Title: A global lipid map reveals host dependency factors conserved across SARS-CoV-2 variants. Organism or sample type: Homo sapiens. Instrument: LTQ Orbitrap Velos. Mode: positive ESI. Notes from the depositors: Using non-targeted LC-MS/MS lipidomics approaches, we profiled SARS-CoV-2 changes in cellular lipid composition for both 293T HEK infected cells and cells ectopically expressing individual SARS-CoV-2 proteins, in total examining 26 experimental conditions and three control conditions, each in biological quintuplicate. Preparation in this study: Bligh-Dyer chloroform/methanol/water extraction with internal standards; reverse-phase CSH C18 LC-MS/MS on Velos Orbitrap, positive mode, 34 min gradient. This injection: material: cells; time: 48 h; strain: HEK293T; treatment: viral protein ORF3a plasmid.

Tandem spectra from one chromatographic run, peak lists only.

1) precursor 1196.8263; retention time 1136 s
# mass/charge|intensity
563.272|17
564.289|20
619.319|21
620.359|29
675.394|31
676.426|46
677.416|17
729.212|61
730.252|79
731.415|64
732.479|77
733.469|26
785.307|80
786.313|100
787.344|51
840.676|19
841.332|55
842.302|99
843.365|41
897.632|38
898.537|54
899.464|21

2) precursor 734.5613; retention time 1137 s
# mass/charge|intensity
184.028|100
185.021|25
186.029|11
482.385|3

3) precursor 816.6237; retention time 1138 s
# mass/charge|intensity
184.189|8
478.560|2
617.563|2
629.789|3
630.744|10
631.537|27
675.520|15
755.665|3
756.575|3
757.475|7
758.589|100
799.890|4

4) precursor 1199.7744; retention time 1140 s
# mass/charge|intensity
677.462|5
678.385|5
731.265|8
732.351|12
733.355|11
734.374|8
735.426|4
786.606|7
787.323|5
788.146|12
789.262|9
842.567|7
843.625|11
844.379|10
845.298|9
846.522|4
899.557|15
900.520|14
901.586|5
921.608|100
922.608|47

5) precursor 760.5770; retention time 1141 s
# mass/charge|intensity
184.076|100
185.082|28
186.084|11
376.282|3
701.566|9
717.623|2

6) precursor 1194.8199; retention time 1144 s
# mass/charge|intensity
563.288|25
619.331|31
675.438|52
727.445|6
728.058|7
729.185|95
731.470|75
783.046|6
784.169|26
785.233|92
785.936|5
787.521|14
839.415|8
840.043|13
841.138|100
842.189|6
843.587|17
895.480|8
896.363|12
897.302|43
899.667|14
953.322|12

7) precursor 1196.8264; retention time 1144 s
# mass/charge|intensity
219.175|60
220.179|29
563.228|67
564.232|100
565.237|51
619.286|31
620.296|56
621.300|23
675.356|24
676.358|76
677.363|31
730.293|13
731.296|13
731.409|31
732.420|61
733.422|47
788.488|33
789.490|23
844.547|19
845.551|28
900.611|23
901.616|39

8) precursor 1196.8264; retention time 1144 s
# mass/charge|intensity
564.293|28
619.347|23
620.321|36
675.448|25
676.434|52
677.432|36
729.193|50
730.250|79
731.384|68
732.476|64
733.443|34
785.220|70
786.239|100
787.214|69
840.878|30
841.720|65
842.565|94
843.441|50
844.486|20
897.188|34
898.341|58
899.385|33

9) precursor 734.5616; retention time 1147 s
# mass/charge|intensity
184.046|100
185.043|29
186.058|13
478.236|3

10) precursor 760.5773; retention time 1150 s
# mass/charge|intensity
184.074|100
185.078|25
186.078|10

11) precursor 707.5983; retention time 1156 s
# mass/charge|intensity
184.074|100
185.077|25
186.078|11

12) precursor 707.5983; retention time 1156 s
# mass/charge|intensity
184.010|100
185.016|29
186.014|11
689.612|8

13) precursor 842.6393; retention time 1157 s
# mass/charge|intensity
657.695|12
701.601|4
760.648|5
784.039|14
784.666|100
785.467|2

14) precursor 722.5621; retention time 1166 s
# mass/charge|intensity
184.074|100
185.078|27
186.079|12
722.558|7

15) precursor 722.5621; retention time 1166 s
# mass/charge|intensity
184.073|100
185.037|31
186.074|16
598.535|12
705.617|4

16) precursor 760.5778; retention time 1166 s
# mass/charge|intensity
184.074|100
185.077|24
186.078|8

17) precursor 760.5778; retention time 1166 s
# mass/charge|intensity
183.986|100
185.009|21
185.996|7
478.319|2
701.555|5
717.556|2

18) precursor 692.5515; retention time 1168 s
# mass/charge|intensity
184.074|100
185.078|26
186.078|12
692.561|5

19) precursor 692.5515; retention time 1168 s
# mass/charge|intensity
184.062|100
185.057|31
186.072|11
450.390|2
451.439|4
452.361|3
649.750|3

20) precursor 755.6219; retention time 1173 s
# mass/charge|intensity
184.020|100
185.019|21
186.028|7
572.500|4
631.628|2
695.454|7
696.457|16

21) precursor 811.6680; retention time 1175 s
# mass/charge|intensity
184.043|27
185.127|7
186.112|6
208.034|5
463.331|6
506.301|4
507.276|5
528.413|10
529.353|9
605.718|6
626.704|5
627.687|3
714.637|22
725.659|6
751.861|4
752.792|11
753.675|100
769.579|6
775.604|4
793.775|5
794.683|4
811.677|29

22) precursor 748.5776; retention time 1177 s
# mass/charge|intensity
184.030|100
185.014|24
186.031|10
748.579|3

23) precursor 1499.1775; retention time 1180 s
# mass/charge|intensity
746.576|97
747.548|5
752.745|12
753.663|100
760.624|13
767.786|13
929.808|6
936.693|6
1440.051|6

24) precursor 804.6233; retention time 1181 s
# mass/charge|intensity
95.086|4
97.874|4
123.118|6
184.074|100
211.924|4
283.287|4
453.240|4
555.428|4
605.557|18
619.569|11
663.537|10
716.953|5

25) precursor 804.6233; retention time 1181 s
# mass/charge|intensity
184.014|7
605.545|68
606.159|4
619.582|46
631.473|6
663.670|20
745.296|4
746.581|100
761.606|5

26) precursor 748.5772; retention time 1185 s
# mass/charge|intensity
184.074|100
185.078|25
186.078|10
385.275|2

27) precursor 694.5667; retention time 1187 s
# mass/charge|intensity
184.074|100
185.078|28
186.078|13

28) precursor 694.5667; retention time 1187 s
# mass/charge|intensity
183.995|100
185.020|30
186.032|14

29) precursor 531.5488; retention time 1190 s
# mass/charge|intensity
105.000|2
184.070|2
238.176|2
241.859|2
242.250|2
258.824|2
259.314|12
271.313|100
289.324|23
386.118|2
404.497|3
465.357|2
513.541|3
527.841|2

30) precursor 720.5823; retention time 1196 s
# mass/charge|intensity
184.074|100
185.077|26
186.078|12

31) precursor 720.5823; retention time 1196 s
# mass/charge|intensity
184.044|100
185.064|30
186.066|12
677.527|5

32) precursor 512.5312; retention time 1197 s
# mass/charge|intensity
139.083|4
204.250|5
231.848|5
243.028|6
243.050|6
270.307|46
271.312|49
288.318|15
289.323|100
303.072|5
339.384|5
348.709|5
370.876|6
371.903|5
392.453|5
417.868|5
495.529|13
507.499|5
512.529|24

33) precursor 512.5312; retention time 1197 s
# mass/charge|intensity
253.305|3
258.311|3
271.311|13
289.321|7
482.543|21
494.552|100

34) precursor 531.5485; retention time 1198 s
# mass/charge|intensity
105.000|8
132.106|4
149.912|5
174.944|4
196.063|4
196.087|4
249.997|5
259.312|15
261.199|5
271.314|100
289.324|16
291.996|4
365.349|4
445.654|5
458.225|4
477.872|4

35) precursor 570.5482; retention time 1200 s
# mass/charge|intensity
121.124|3
123.145|5
135.092|11
137.139|5
149.136|6
151.125|3
153.137|3
163.185|2
207.250|5
225.191|52
254.310|21
272.313|100
328.367|12
496.590|12
514.656|2

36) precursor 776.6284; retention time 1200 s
# mass/charge|intensity
385.273|22
386.296|35
387.304|24
390.313|73
391.303|100
392.290|48
591.569|6
635.628|11
716.669|4
717.536|6
733.514|4
758.552|29

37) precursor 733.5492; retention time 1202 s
# mass/charge|intensity
120.966|52
145.998|5
164.009|100
184.074|15
185.077|2
225.222|3
272.297|4
401.207|4
419.217|3
448.282|7
570.548|81
592.530|75
610.542|3
690.507|18
733.551|4

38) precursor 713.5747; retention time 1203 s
# mass/charge|intensity
399.358|3
570.546|11
571.554|15
572.555|100

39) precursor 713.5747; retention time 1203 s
# mass/charge|intensity
570.592|11
571.745|17
572.594|100

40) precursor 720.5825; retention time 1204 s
# mass/charge|intensity
184.074|100
185.078|27
186.078|12

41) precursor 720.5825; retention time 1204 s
# mass/charge|intensity
183.997|100
184.997|29
185.997|14

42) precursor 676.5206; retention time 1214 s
# mass/charge|intensity
95.086|3
97.102|3
109.102|3
111.117|2
121.102|5
123.117|3
135.118|3
136.122|2
149.133|3
219.211|2
220.215|2
266.285|7
267.289|6
268.292|3
311.259|66
312.262|100
313.265|62
364.262|7
365.266|14
366.269|7
535.508|11
658.518|3

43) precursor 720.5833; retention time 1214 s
# mass/charge|intensity
184.074|100
185.077|25
186.078|12

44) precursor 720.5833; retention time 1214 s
# mass/charge|intensity
184.017|100
185.011|30
186.003|11

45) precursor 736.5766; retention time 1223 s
# mass/charge|intensity
184.074|100
185.077|26
186.078|10

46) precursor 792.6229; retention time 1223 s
# mass/charge|intensity
184.053|20
526.488|2
605.647|5
606.576|8
607.591|37
650.540|4
651.603|100
733.476|27
734.660|59
749.568|5
774.698|10

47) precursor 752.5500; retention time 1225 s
# mass/charge|intensity
267.272|4
361.261|7
362.273|13
363.280|7
364.258|84
365.267|100
366.287|56
387.301|26
388.327|67
389.324|43
390.259|26
391.295|36
392.309|26
495.281|2
611.586|12
693.533|12
709.567|22
734.535|71

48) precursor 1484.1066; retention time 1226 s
# mass/charge|intensity
478.096|36
697.265|5
704.568|26
740.594|13
747.689|74
749.706|73
750.941|9
766.266|13
984.988|59
1022.620|17
1112.284|74
1112.895|63
1117.341|100
1425.169|10

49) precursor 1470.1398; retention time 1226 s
# mass/charge|intensity
734.525|62
735.554|100
736.543|48
748.580|10
749.602|12
750.558|9
917.476|3
918.567|6
919.661|4
1410.503|2
1411.146|4

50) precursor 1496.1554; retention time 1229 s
# mass/charge|intensity
734.537|77
735.570|95
736.548|55
748.638|12
749.682|14
750.706|8
760.539|64
761.569|100
762.530|59
774.571|9
775.616|17
776.649|10
917.667|5
918.661|7
919.626|5
943.657|4
944.708|7
945.628|5
1436.977|14

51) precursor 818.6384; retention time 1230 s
# mass/charge|intensity
184.056|96
478.429|2
480.371|4
578.465|11
631.672|2
633.596|10
677.572|32
758.748|6
759.782|10
760.665|100

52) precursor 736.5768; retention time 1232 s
# mass/charge|intensity
184.049|2
184.074|100
185.077|27
186.078|11

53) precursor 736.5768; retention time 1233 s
# mass/charge|intensity
184.065|100
185.089|28
186.074|12

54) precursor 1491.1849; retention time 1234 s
# mass/charge|intensity
713.657|2
730.608|7
731.585|59
745.740|3
759.956|7
760.605|82
761.528|3
774.614|10
942.680|9
943.620|100

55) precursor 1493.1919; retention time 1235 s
# mass/charge|intensity
713.892|3
731.104|6
731.773|42
732.679|60
733.635|39
746.540|3
747.686|8
760.644|59
761.654|94
762.675|48
774.684|10
775.669|8
776.708|5
846.134|2
943.655|63
944.723|100
945.753|66

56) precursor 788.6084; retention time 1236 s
# mass/charge|intensity
184.017|100
185.022|21
186.130|11
504.285|2

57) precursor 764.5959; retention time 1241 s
# mass/charge|intensity
184.074|100
185.077|44
186.078|47
187.082|11
188.083|2

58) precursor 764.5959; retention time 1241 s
# mass/charge|intensity
184.060|100
185.049|52
186.066|48
187.067|11
623.646|5
721.524|4

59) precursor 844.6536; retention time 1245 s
# mass/charge|intensity
184.064|15
504.422|2
578.517|3
659.737|14
703.742|2
784.205|3
785.274|3
786.645|100

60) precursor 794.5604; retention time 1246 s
# mass/charge|intensity
184.072|28
651.695|9
652.719|30
653.613|100
654.271|3
